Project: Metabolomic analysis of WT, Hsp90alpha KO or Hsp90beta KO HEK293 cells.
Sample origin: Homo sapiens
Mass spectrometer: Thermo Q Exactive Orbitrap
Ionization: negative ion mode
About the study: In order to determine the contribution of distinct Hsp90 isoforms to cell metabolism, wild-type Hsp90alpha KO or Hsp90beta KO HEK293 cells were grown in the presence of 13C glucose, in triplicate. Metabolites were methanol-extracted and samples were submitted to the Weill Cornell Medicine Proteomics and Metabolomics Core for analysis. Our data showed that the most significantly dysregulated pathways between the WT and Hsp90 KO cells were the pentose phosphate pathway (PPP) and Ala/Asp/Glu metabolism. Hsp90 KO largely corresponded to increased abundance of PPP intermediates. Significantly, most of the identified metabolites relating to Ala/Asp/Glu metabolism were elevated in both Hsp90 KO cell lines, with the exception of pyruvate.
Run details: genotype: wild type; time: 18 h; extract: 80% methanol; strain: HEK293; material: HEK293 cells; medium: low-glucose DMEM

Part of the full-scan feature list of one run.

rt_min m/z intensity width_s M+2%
6.15 194.956 3.1e4 92 -
6.18 299.006 3.5e5 33 -
6.18 223.020 3.3e5 49 -
6.18 328.984 6.1e4 30 -
6.18 286.974 5.9e4 30 -
6.18 284.030 4.5e4 27 -
6.18 447.035 4.5e4 26 -
6.18 421.002 4.1e4 24 -
6.20 381.009 1.5e5 30 -
6.20 202.987 1.3e5 84 -
6.20 468.199 1.1e5 17 -
6.20 263.012 1.0e5 35 -
6.20 338.998 6.9e4 32 -
6.20 176.072 6.5e4 17 -
6.20 274.962 6.3e4 33 -
6.20 234.976 6.2e4 63 -
6.20 356.965 5.7e4 28 -
6.20 280.978 3.1e4 33 -
6.22 174.992 2.8e5 38 -
6.22 246.981 1.8e5 34 -
6.22 118.970 8.2e4 340 -
6.22 187.010 7.2e4 100 -
6.22 219.977 5.0e4 30 -
6.22 359.015 4.2e4 35 -
6.24 143.991 1.5e5 85 -
6.24 132.982 8.7e4 104 -
6.24 119.030 4.4e4 28 -
6.24 258.984 3.6e4 33 -
6.26 226.083 6.3e4 18 -
6.26 387.026 3.9e4 31 -
6.30 155.002 2.6e5 53 -
6.30 146.966 2.2e5 31 -
6.30 134.895 9.5e4 5 -
6.30 156.912 9.5e4 6 -
6.30 244.026 5.8e4 11 -
6.30 158.910 4.5e4 19 -
6.30 247.001 4.3e4 10 -
6.30 194.906 3.7e4 17 -
6.33 187.109 9.2e4 18 -
6.33 266.008 4.2e4 9 -
6.33 184.005 4.2e4 11 -
6.33 299.028 3.5e4 15 -
6.35 277.047 1.2e5 14 -
6.35 253.093 9.8e4 17 -
6.35 259.113 9.4e4 16 -
6.35 274.037 7.0e4 13 -
6.35 280.021 4.2e4 14 -
6.35 253.002 4.1e4 14 -
6.37 486.067 5.8e4 18 -
6.37 470.089 4.3e4 10 -
6.37 214.015 3.8e4 11 -
6.37 272.125 3.5e4 11 -
6.37 380.019 3.4e4 10 -
6.39 404.064 1.6e5 18 -
6.39 217.025 6.5e4 10 -
6.39 277.011 4.6e4 14 -
6.39 240.496 4.1e4 11 -
6.39 359.049 3.7e4 11 -
6.39 163.077 3.0e4 11 -
6.41 117.066 1.3e5 16 -
6.41 161.056 6.4e4 14 -
6.41 186.768 4.3e4 10 -
6.41 130.042 3.4e4 13 -
6.43 515.138 5.9e4 11 -
6.43 298.016 5.5e4 11 -
6.43 186.763 4.8e4 9 -
6.43 164.019 4.2e4 6 -
6.45 322.061 3.6e5 18 -
6.45 222.030 2.8e5 16 32
6.45 306.083 2.0e5 17 -
6.45 248.054 1.8e5 18 -
6.45 427.118 1.1e5 13 -
6.45 388.086 1.0e5 20 -
6.45 260.059 6.6e4 21 -
6.45 410.081 5.9e4 20 -
6.45 145.280 5.5e4 9 -
6.45 591.127 5.4e4 9 -
6.45 614.184 4.7e4 9 -
6.45 409.091 3.4e4 10 -
6.45 186.758 3.4e4 5 -
6.47 328.078 3.0e5 17 -
6.47 286.067 1.5e5 17 -
6.47 433.136 1.5e5 11 -
6.47 509.121 1.0e5 12 -
6.47 304.033 6.3e4 13 -
6.47 493.144 6.3e4 11 -
6.47 145.276 4.0e4 7 -
6.47 491.094 3.0e4 9 -
6.49 204.064 3.9e5 16 -
6.49 165.069 2.0e5 15 -
6.49 249.049 1.7e5 20 -
6.49 411.141 1.3e5 11 -
6.49 329.151 6.0e4 9 -
6.49 352.039 5.2e4 17 -
6.49 391.125 4.2e4 12 -
6.49 405.067 4.2e4 6 -
6.49 538.193 4.1e4 9 -
6.49 473.127 3.6e4 9 -
6.49 151.015 3.0e4 10 -
6.51 164.077 2.6e5 16 -
6.51 164.066 2.5e5 16 -
6.51 164.063 1.6e5 20 -
6.51 232.059 1.3e5 17 -
6.51 280.050 9.7e4 16 -
6.51 164.083 7.7e4 16 -
6.51 164.016 6.7e4 17 -
6.51 227.080 6.6e4 15 -
6.51 368.070 4.9e4 21 -
6.51 147.042 4.5e4 17 -
6.51 211.061 3.7e4 108 -
6.51 200.048 3.4e4 7 -
6.53 252.088 1.1e5 13 -
6.53 262.049 6.8e4 16 -
6.53 255.098 3.1e4 12 -
6.55 90.019 2.0e5 6 -
6.55 213.346 5.9e4 7 -
6.55 362.053 3.2e4 17 -
6.57 155.002 2.9e5 25 -
6.57 235.072 5.9e4 19 -
6.57 119.031 4.5e4 31 -
6.59 201.088 2.7e5 13 11
6.59 204.098 3.5e4 10 -
6.59 293.066 3.4e4 5 -
6.61 434.214 7.4e4 12 -
6.61 377.156 4.6e4 18 -
6.61 307.166 3.8e4 14 -
6.61 367.187 3.3e4 8 -
6.61 87.525 3.3e4 7 -
6.63 130.079 1.6e5 29 -
6.63 105.664 8.6e4 5 -
6.63 135.066 4.7e4 19 -
6.63 154.062 4.0e4 12 -
6.63 257.089 3.8e4 11 -
6.63 100.040 3.3e4 11 -
6.65 90.019 3.6e5 18 -
6.65 317.148 2.3e5 17 -
6.65 344.133 1.5e5 17 -
6.65 449.190 7.5e4 17 -
6.65 215.065 6.4e4 4 -
6.65 393.134 5.9e4 17 -
6.65 130.066 3.7e4 12 -
6.65 346.139 3.5e4 12 -
6.65 125.044 3.2e4 25 -
6.67 262.129 1.7e5 17 -
6.67 130.126 1.6e5 14 -
6.67 130.051 1.4e5 12 -
6.67 229.192 8.5e4 14 -
6.67 169.012 7.5e4 12 -
6.67 130.100 4.8e4 17 -
6.67 134.074 4.3e4 13 -
6.67 475.137 3.9e4 10 -
6.67 179.071 3.6e4 18 -
6.67 192.041 3.0e4 17 -
6.69 130.094 2.9e5 16 -
6.69 202.108 2.5e5 16 -
6.69 333.203 1.1e5 12 -
6.69 218.140 9.2e4 17 -
6.69 399.151 5.1e4 13 -
6.69 264.136 4.9e4 11 -
6.69 284.112 3.7e4 18 -
6.71 415.206 9.6e4 13 -
6.71 228.064 6.9e4 14 -
6.71 271.105 4.0e4 128 -
6.73 130.081 2.9e5 18 -
6.73 188.046 1.3e5 13 -
6.73 130.048 1.2e5 16 -
6.73 359.150 1.2e5 13 -
6.73 130.097 1.1e5 19 -
6.73 226.075 1.1e5 16 -
6.73 189.034 9.4e4 10 -
6.73 202.072 6.3e4 11 -
6.73 261.182 5.5e4 10 -
6.73 320.088 4.3e4 14 -
6.73 190.043 4.2e4 11 -
6.73 144.103 4.2e4 11 -
6.73 217.108 3.5e4 30 -
6.73 128.019 3.4e4 7 -
6.75 131.084 3.8e5 14 -
6.75 147.045 2.2e5 7 -
6.75 160.061 1.8e5 13 -
6.75 214.070 1.0e5 17 -
6.75 365.167 1.0e5 12 -
6.75 273.182 9.5e4 10 -
6.75 252.083 8.4e4 19 -
6.75 110.976 8.2e4 13 -
6.75 343.172 8.0e4 13 -
6.75 173.093 5.9e4 11 -
6.75 190.108 3.5e4 5 -
6.75 183.066 3.4e4 20 -
6.77 170.080 2.5e5 16 -
6.77 184.098 1.9e5 13 -
6.77 183.044 1.6e5 10 -
6.77 176.039 1.2e5 25 -
6.77 130.077 1.1e5 13 -
6.77 180.034 1.1e5 11 -
6.77 285.089 8.4e4 11 -
6.77 163.072 5.3e4 7 -
6.77 225.098 5.1e4 10 -
6.77 130.067 5.1e4 8 -
6.77 356.937 4.9e4 10 -
6.77 220.082 3.5e4 5 -
6.77 130.102 3.2e4 10 -
6.77 130.120 3.1e4 11 -
6.79 214.016 2.4e5 13 -
6.79 128.072 9.5e4 64 -
6.79 441.153 7.1e4 13 -
6.79 193.096 5.8e4 12 -
6.79 189.971 5.7e4 10 -
6.79 281.151 3.9e4 7 -
6.79 201.053 3.3e4 6 -
6.81 153.994 6.8e4 11 -
6.81 177.096 5.5e4 13 -
6.81 142.996 5.2e4 17 -
6.81 215.994 4.4e4 8 -
6.81 222.097 3.4e4 17 -
6.83 247.166 1.3e5 16 -
6.83 290.002 7.4e4 10 -
6.83 156.912 6.6e4 6 -
6.83 158.910 5.0e4 6 -
6.85 130.051 1.7e5 10 -
6.85 219.087 5.0e4 16 -
6.85 235.997 4.6e4 7 -
6.85 155.035 4.4e4 13 -
6.85 274.024 3.1e4 7 -
6.87 190.051 6.6e4 23 -
6.87 373.105 5.9e4 11 -
6.87 405.164 3.8e4 11 -
6.87 239.077 3.7e4 16 -
6.89 322.088 1.0e5 20 -
6.89 335.182 4.6e4 11 -
6.89 219.044 4.4e4 7 -
6.89 96.988 3.8e4 34 -
6.89 302.111 3.7e4 11 -
6.89 132.982 3.2e4 6 -
6.91 87.020 1.9e5 218 -
6.91 240.085 9.5e4 14 -
6.91 207.077 9.1e4 17 -
6.91 503.222 6.3e4 8 -
6.91 119.039 5.4e4 75 -
6.91 169.025 4.5e4 55 -
6.91 421.219 3.9e4 12 -
6.91 71.049 3.5e4 6 -
6.93 133.050 2.0e5 18 -
6.95 276.062 3.6e5 19 -
6.95 627.246 5.5e4 7 -
6.95 252.065 5.0e4 14 -
6.95 98.660 4.8e4 10 -
6.95 517.154 4.3e4 8 -
6.95 135.945 3.4e4 6 -
6.95 109.656 3.3e4 6 -
6.97 303.081 3.4e5 13 -
6.97 146.082 2.9e5 14 -
6.97 267.073 1.6e5 17 -
6.97 131.093 1.1e5 5 -
6.97 535.183 9.2e4 10 -
6.97 316.080 8.9e4 13 -
6.97 458.096 7.6e4 24 -
6.97 156.812 6.2e4 7 -
6.97 382.097 5.1e4 22 -
6.97 278.770 4.9e4 7 -
6.99 219.101 1.7e5 14 -
6.99 318.028 1.5e5 13 -
6.99 541.200 1.4e5 12 -
6.99 75.014 8.1e4 6 -
6.99 700.298 7.7e4 7 -
6.99 481.177 5.8e4 8 -
6.99 623.207 4.9e4 8 -
6.99 130.042 4.7e4 16 -
6.99 360.115 3.7e4 14 -
6.99 453.169 3.5e4 8 -
7.01 376.093 2.1e5 19 -
7.01 363.141 1.3e5 10 -
7.01 278.059 1.2e5 13 -
7.01 130.048 1.1e5 12 -
7.01 316.071 8.5e4 17 -
7.01 98.657 6.9e4 8 -
7.01 272.091 5.7e4 17 -
7.01 332.096 5.5e4 7 -
7.03 371.180 2.4e5 13 -
7.03 218.112 1.8e5 13 -
7.03 158.127 8.5e4 23 -
7.03 429.191 7.4e4 13 -
7.03 309.113 5.0e4 8 -
7.03 218.189 4.6e4 11 -
7.05 144.030 4.2e5 14 -
7.05 130.126 1.4e5 7 -
7.05 86.308 1.3e5 10 -
7.05 453.183 9.9e4 8 -
7.05 627.229 9.4e4 7 -
7.05 447.166 9.0e4 13 -
7.05 529.169 8.1e4 12 -
7.05 452.170 6.8e4 11 -
7.07 365.167 1.0e5 12 -
7.07 246.066 8.8e4 16 -
7.07 464.112 7.6e4 24 -
7.07 334.085 6.2e4 14 -
7.07 404.091 5.3e4 8 -
7.07 171.041 5.0e4 5 -
7.07 188.204 4.3e4 8 -
7.07 258.052 4.2e4 7 -
7.09 131.084 3.6e5 18 -
7.09 294.094 2.2e5 17 -
7.09 132.057 2.0e5 5 -
7.09 441.153 1.1e5 14 -
7.09 358.065 9.0e4 17 -
7.09 226.075 8.3e4 17 -
7.09 196.073 8.2e4 13 -
7.09 431.188 4.7e4 19 -
7.09 193.096 4.4e4 16 -
7.09 190.018 4.3e4 12 -
7.09 173.045 4.1e4 38 -
7.11 272.099 3.2e5 24 -
7.11 359.150 1.8e5 11 -
7.11 198.075 1.4e5 18 -
7.11 343.172 1.3e5 13 -
7.11 188.046 1.2e5 16 -
7.11 214.070 8.4e4 14 -
7.11 349.162 5.9e4 6 -
7.11 228.064 5.9e4 19 -
7.11 271.105 4.3e4 16 -
7.11 133.095 3.9e4 13 -
7.11 332.144 3.9e4 10 -
7.13 370.079 2.1e5 23 -
7.13 130.127 1.4e5 8 -
7.13 143.021 4.5e4 46 -
7.13 264.032 4.4e4 12 -
7.13 523.155 3.9e4 11 -
7.13 252.145 3.9e4 11 -
7.13 274.061 3.5e4 12 -
7.15 133.061 1.6e5 11 -
7.15 147.066 1.3e5 13 -
7.15 354.102 1.3e5 19 -
7.15 252.083 1.0e5 17 -
7.15 452.082 7.5e4 16 -
7.15 149.073 5.6e4 10 -
7.15 425.176 4.4e4 7 -
7.15 248.055 3.6e4 8 -
7.15 126.936 3.2e4 13 -
7.17 212.054 1.8e5 13 -
7.17 215.065 7.2e4 18 -
7.17 174.077 6.5e4 12 -
7.17 352.105 6.2e4 32 -
7.17 169.051 4.6e4 7 -
7.17 177.087 3.9e4 9 -
7.17 188.010 3.8e4 15 -
7.17 101.036 3.4e4 37 -
7.19 436.105 6.2e4 17 -
7.19 273.101 5.1e4 15 -
7.19 167.056 5.1e4 11 -
7.19 274.096 5.0e4 22 -
7.19 288.040 4.9e4 15 -
7.19 234.036 4.2e4 11 -
7.19 318.055 3.2e4 8 -
7.19 125.064 3.2e4 5 -
7.21 121.051 2.3e5 14 -
7.21 148.007 1.3e5 14 -
7.21 149.011 4.9e4 7 -
7.21 346.035 3.3e4 9 -
7.21 130.056 3.1e4 10 -
7.23 187.010 6.6e4 37 -
7.23 132.982 6.1e4 19 -
7.23 162.042 4.5e4 21 -
7.23 119.030 4.2e4 10 -
7.23 211.061 4.0e4 75 -
7.23 385.128 3.6e4 6 -
7.23 370.043 3.1e4 9 -
7.25 155.002 3.0e5 10 -
7.25 248.021 8.4e4 11 -
7.25 185.085 7.3e4 11 -
7.25 119.039 5.2e4 6 -
7.25 188.000 4.0e4 7 -
7.25 294.057 3.9e4 14 -
7.25 130.061 3.9e4 17 -
7.25 114.003 3.3e4 35 -
7.25 223.976 3.2e4 9 -
7.25 270.003 3.1e4 7 -
7.25 133.041 3.0e4 39 -
7.27 174.992 2.6e5 35 -
7.27 144.067 2.5e5 20 -
7.27 169.062 1.4e5 23 -
7.27 204.970 7.1e4 15 -
7.27 359.015 5.3e4 15 -
7.27 463.012 3.3e4 7 -
7.27 235.072 3.1e4 11 -
7.27 284.030 3.0e4 11 -
7.29 223.020 3.6e5 63 -
7.29 129.019 2.0e5 220 -
7.29 156.912 1.1e5 5 -
7.29 381.009 1.1e5 14 -
7.29 216.088 1.0e5 22 -
7.29 272.075 8.6e4 11 -
7.29 365.032 5.2e4 15 -
7.29 250.995 5.0e4 14 -
7.29 158.910 4.3e4 14 -
7.29 155.108 4.3e4 33 -
7.29 328.984 3.8e4 22 -
7.29 387.026 3.7e4 11 -
7.29 345.015 3.6e4 7 -
7.29 138.025 3.1e4 27 -
7.32 299.006 3.0e5 17 -
